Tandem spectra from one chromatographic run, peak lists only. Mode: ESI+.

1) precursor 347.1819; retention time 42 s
[150.0932,15%] | [152.1059,15%] | [168.0999,16%] | [185.1165,12%] | [186.1126,100%] | [187.1158,14%] | [204.1245,36%] | [214.1454,18%] | [293.1490,15%] | [295.1632,16%]

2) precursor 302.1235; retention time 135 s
[97.0292,11%] | [125.0626,10%] | [136.0782,11%] | [137.0607,100%] | [140.0720,10%] | [152.0690,16%] | [164.0699,16%] | [182.0811,51%] | [183.0849,9%] | [206.0791,19%]

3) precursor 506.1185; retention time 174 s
[179.0333,100%] | [180.0374,9%] | [201.0143,7%] | [234.9930,14%] | [253.0021,24%] | [254.0044,6%] | [258.1094,15%] | [271.0100,17%] | [272.0894,28%] | [331.1007,18%]

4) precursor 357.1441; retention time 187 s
[119.0504,7%] | [145.0288,11%] | [147.0443,100%] | [148.0476,8%] | [177.0557,21%] | [200.1310,3%] | [214.1452,3%] | [218.1171,21%] | [219.1172,3%] | [235.1416,3%]

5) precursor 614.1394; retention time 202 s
[325.0706,36%] | [429.0506,44%] | [429.2152,48%] | [457.1121,44%] | [459.0603,53%] | [471.0618,36%] | [497.1047,49%] | [581.1266,46%] | [599.1376,100%] | [600.1407,37%]

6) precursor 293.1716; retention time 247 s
[107.0850,7%] | [119.0855,6%] | [136.0632,40%] | [137.0623,6%] | [145.1008,8%] | [149.0231,19%] | [167.0332,6%] | [177.0567,7%] | [293.1730,100%]

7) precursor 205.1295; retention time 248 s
[107.0487,16%] | [136.0524,17%] | [146.0362,28%] | [147.0443,62%] | [148.0515,25%] | [151.0756,68%] | [162.0326,13%] | [163.0394,63%] | [191.0335,100%] | [192.0398,27%]

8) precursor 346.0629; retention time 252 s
[122.0373,9%] | [131.0487,10%] | [133.0663,8%] | [135.0802,7%] | [137.0599,100%] | [138.0643,13%] | [146.0626,10%] | [151.0737,6%] | [163.0744,15%] | [332.0482,8%]

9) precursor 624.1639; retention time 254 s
[127.0392,6%] | [145.0501,2%] | [317.0655,50%] | [318.0685,8%] | [393.9696,2%] | [475.9926,2%] | [477.9887,4%] | [540.0049,9%] | [558.0167,3%] | [622.0289,100%]

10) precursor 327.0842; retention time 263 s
[93.0689,6%] | [107.0866,6%] | [119.0516,7%] | [131.0848,12%] | [133.0273,9%] | [135.0896,5%] | [219.0810,8%] | [224.0064,9%] | [237.0929,8%] | [327.0826,100%]

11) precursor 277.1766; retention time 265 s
[131.0500,56%] | [159.0470,9%] | [189.0540,100%] | [190.0595,8%] | [198.0653,7%] | [203.1070,8%] | [217.0856,33%] | [231.1022,16%] | [241.0845,13%] | [277.1759,23%]

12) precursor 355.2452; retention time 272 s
[117.0354,9%] | [145.0286,48%] | [147.0494,8%] | [149.0604,10%] | [177.0549,99%] | [293.0794,10%] | [321.0770,88%] | [322.0772,29%] | [353.2290,58%] | [355.2432,100%]

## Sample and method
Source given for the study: food metagenome
Mass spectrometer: maXis
Preparation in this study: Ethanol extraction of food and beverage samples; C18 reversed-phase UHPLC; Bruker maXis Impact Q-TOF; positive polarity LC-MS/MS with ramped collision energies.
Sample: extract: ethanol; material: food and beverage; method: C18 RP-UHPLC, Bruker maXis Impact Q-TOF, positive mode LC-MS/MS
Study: Global Foodomics dataset 3500
Tags: food
Accession: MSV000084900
